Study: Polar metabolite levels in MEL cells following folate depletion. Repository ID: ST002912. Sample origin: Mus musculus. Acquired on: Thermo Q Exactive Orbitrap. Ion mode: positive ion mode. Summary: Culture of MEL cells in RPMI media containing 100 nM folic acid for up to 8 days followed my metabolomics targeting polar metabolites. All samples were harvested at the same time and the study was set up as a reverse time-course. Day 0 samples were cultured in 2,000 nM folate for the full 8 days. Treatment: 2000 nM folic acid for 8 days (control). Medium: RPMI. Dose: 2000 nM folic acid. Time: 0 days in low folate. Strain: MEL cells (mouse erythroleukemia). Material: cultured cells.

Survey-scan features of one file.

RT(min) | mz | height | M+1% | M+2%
3.37 | 614.483 | 5.8e4 | - | -
3.37 | 769.591 | 5.6e4 | - | -
3.39 | 180.044 | 9.4e4 | - | -
3.39 | 159.061 | 6.7e4 | - | -
3.39 | 143.082 | 6.0e4 | - | -
3.39 | 153.051 | 5.6e4 | - | -
3.42 | 147.076 | 7.2e5 | - | -
3.42 | 228.232 | 2.8e5 | - | -
3.42 | 284.233 | 1.2e5 | - | -
3.42 | 397.379 | 8.6e4 | - | -
3.42 | 140.082 | 6.1e4 | - | -
3.42 | 159.168 | 5.7e4 | - | -
3.44 | 358.201 | 1.5e5 | - | -
3.44 | 149.013 | 9.4e4 | - | -
3.44 | 281.295 | 7.4e4 | - | -
3.44 | 679.509 | 5.7e4 | - | -
3.47 | 185.092 | 5.5e5 | - | -
3.47 | 125.107 | 7.5e4 | - | -
3.47 | 246.133 | 6.6e4 | - | -
3.47 | 764.520 | 6.0e4 | - | -
3.49 | 708.512 | 3.3e5 | - | -
3.49 | 142.620 | 1.3e5 | - | -
3.49 | 212.149 | 8.1e4 | - | -
3.49 | 126.128 | 5.8e4 | - | -
3.49 | 344.181 | 5.4e4 | - | -
3.51 | 342.227 | 7.4e4 | - | -
3.51 | 248.237 | 7.1e4 | - | -
3.51 | 850.784 | 5.5e4 | - | -
3.51 | 681.483 | 5.4e4 | - | -
3.56 | 138.055 | 3.0e5 | - | -
3.56 | 159.169 | 7.5e4 | - | -
3.56 | 260.185 | 6.0e4 | - | -
3.56 | 418.048 | 6.0e4 | - | -
3.56 | 394.134 | 5.3e4 | - | -
3.59 | 137.046 | 7.5e5 | - | -
3.59 | 100.039 | 4.0e5 | - | -
3.59 | 283.103 | 3.7e5 | 13 | -
3.59 | 377.145 | 3.5e5 | 20 | -
3.59 | 173.038 | 1.8e5 | - | -
3.59 | 259.238 | 1.7e5 | - | -
3.59 | 145.097 | 1.5e5 | - | -
3.59 | 210.079 | 1.4e5 | - | -
3.59 | 255.137 | 1.2e5 | - | -
3.59 | 233.149 | 1.1e5 | - | -
3.59 | 328.161 | 1.1e5 | - | -
3.59 | 170.072 | 1.0e5 | - | -
3.59 | 312.176 | 9.3e4 | - | -
3.59 | 146.027 | 9.2e4 | - | -
3.59 | 310.310 | 7.4e4 | - | -
3.59 | 389.239 | 6.7e4 | - | -
3.59 | 167.082 | 6.7e4 | - | -
3.59 | 86.060 | 6.5e4 | - | -
3.59 | 186.112 | 5.7e4 | - | -
3.59 | 342.191 | 5.2e4 | - | -
3.61 | 781.554 | 7.8e4 | - | -
3.61 | 317.113 | 6.0e4 | - | -
3.61 | 82.014 | 5.6e4 | - | -
3.64 | 139.050 | 2.0e5 | - | -
3.66 | 113.071 | 6.0e5 | - | -
3.66 | 254.160 | 9.9e4 | - | -
3.66 | 171.078 | 8.6e4 | - | -
3.66 | 196.078 | 5.4e4 | - | -
3.69 | 709.515 | 1.7e5 | 31 | -
3.69 | 134.060 | 8.4e4 | - | -
3.71 | 124.087 | 6.3e5 | - | -
3.71 | 271.074 | 6.0e5 | 10 | -
3.71 | 304.259 | 1.2e5 | - | -
3.71 | 355.116 | 8.1e4 | - | -
3.71 | 163.133 | 7.1e4 | - | -
3.71 | 142.086 | 6.5e4 | - | -
3.71 | 614.483 | 5.7e4 | - | -
3.71 | 815.634 | 5.6e4 | - | -
3.73 | 229.154 | 3.9e5 | - | -
3.73 | 353.120 | 3.9e5 | - | -
3.73 | 116.071 | 1.3e5 | - | -
3.73 | 121.040 | 1.2e5 | - | -
3.73 | 620.436 | 1.1e5 | - | -
3.73 | 155.081 | 1.0e5 | - | -
3.73 | 151.116 | 8.4e4 | - | -
3.73 | 287.233 | 6.8e4 | - | -
3.73 | 302.196 | 5.9e4 | - | -
3.73 | 126.128 | 5.5e4 | - | -
3.73 | 86.060 | 5.3e4 | - | -
3.76 | 312.130 | 1.2e5 | - | -
3.76 | 251.981 | 1.1e5 | - | -
3.76 | 274.201 | 5.2e4 | - | -
3.83 | 150.055 | 3.3e5 | - | -
3.83 | 311.269 | 6.5e4 | - | -
3.83 | 226.128 | 6.4e4 | - | -
3.83 | 246.170 | 5.7e4 | - | -
3.83 | 198.185 | 5.5e4 | - | -
3.83 | 144.066 | 5.2e4 | - | -
3.86 | 124.039 | 4.9e5 | - | -
3.86 | 647.458 | 1.5e5 | - | -
3.86 | 209.102 | 1.5e5 | - | -
3.86 | 130.059 | 1.1e5 | - | -
3.86 | 117.139 | 5.6e4 | - | -
3.86 | 146.081 | 5.2e4 | - | -
3.88 | 238.093 | 2.3e5 | - | -
3.88 | 128.953 | 2.2e5 | - | -
